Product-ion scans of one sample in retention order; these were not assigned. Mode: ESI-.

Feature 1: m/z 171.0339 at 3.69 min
strong (>30%): 74.0242

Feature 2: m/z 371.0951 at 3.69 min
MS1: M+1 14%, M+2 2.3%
strong (>30%): 264.0458 371.0932
medium (5-30%): 101.0046 119.0491 207.0479
weak (<5%): 163.0376 247.0399

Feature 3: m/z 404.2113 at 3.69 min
strong (>30%): 371.0905
medium (5-30%): 119.0521 145.0306 207.0418 264.0435 404.2123
weak (<5%): 101.0060 163.0412 235.2082 241.0169

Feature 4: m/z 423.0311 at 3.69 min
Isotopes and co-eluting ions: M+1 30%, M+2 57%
strong (>30%): 371.0959 387.0472 405.0547
medium (5-30%): 163.0340 163.0448 181.0510 207.0418 207.0499 249.0626 261.0518 264.0572 278.2371 279.0674 281.0073 376.9466

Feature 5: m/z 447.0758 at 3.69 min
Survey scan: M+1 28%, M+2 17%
strong (>30%): 387.0500
medium (5-30%): 145.0323 223.0055 247.0796 281.0121 343.0596 359.0551 405.0659 447.0772
weak (<5%): 59.0136 87.9751 163.0448 237.0306 241.0190 369.0416 371.0959 373.1071 388.0431

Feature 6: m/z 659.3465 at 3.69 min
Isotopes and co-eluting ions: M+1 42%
strong (>30%): 659.3527
medium (5-30%): 96.9564 140.9728 195.9707 392.9773 435.4743 437.4852 461.9954 462.9775 463.4886 463.9879 464.9902 488.4647 489.4776 490.4853 542.5115 579.3871 595.1115

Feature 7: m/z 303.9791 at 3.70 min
strong (>30%): 135.0307 136.0335 268.0750
medium (5-30%): 70.9403 70.9474 72.9437 87.9712 89.9671 136.0482 172.0618

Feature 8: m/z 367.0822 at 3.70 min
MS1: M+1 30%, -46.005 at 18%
strong (>30%): 207.0459 249.0603
medium (5-30%): 75.0079 130.0806 181.0528 217.0901 307.0541

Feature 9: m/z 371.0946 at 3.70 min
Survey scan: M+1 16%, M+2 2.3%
strong (>30%): 264.0458 371.0959
medium (5-30%): 119.0491 207.0459
weak (<5%): 101.0060 120.0523 163.0412 206.0543 247.0399 263.0467 265.0536

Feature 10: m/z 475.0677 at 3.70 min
strong (>30%): 371.0959 457.0495
medium (5-30%): 145.0238 145.0357 146.0307 189.0692 207.0499 264.0412 293.0042 311.0062 321.0652 372.1116 390.1190 413.0316 431.1833 439.0471

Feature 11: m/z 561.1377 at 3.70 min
strong (>30%): 561.1372
medium (5-30%): 181.0434
weak (<5%): 135.0258 163.0358 207.0418 213.0451 226.0859 264.0344 267.0132 371.1013 407.0395 425.0459 431.1804 439.0295 457.0465 475.0674 476.0724 543.0582

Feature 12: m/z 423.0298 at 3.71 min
strong (>30%): 135.0470 145.0340 181.0528 223.0033 297.0807 387.0472

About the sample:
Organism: Homo sapiens
Mass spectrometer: ABI Sciex 6600 TripleTOF
Genotype: circLARP2 knockout
Material: Cultured cells
Strain: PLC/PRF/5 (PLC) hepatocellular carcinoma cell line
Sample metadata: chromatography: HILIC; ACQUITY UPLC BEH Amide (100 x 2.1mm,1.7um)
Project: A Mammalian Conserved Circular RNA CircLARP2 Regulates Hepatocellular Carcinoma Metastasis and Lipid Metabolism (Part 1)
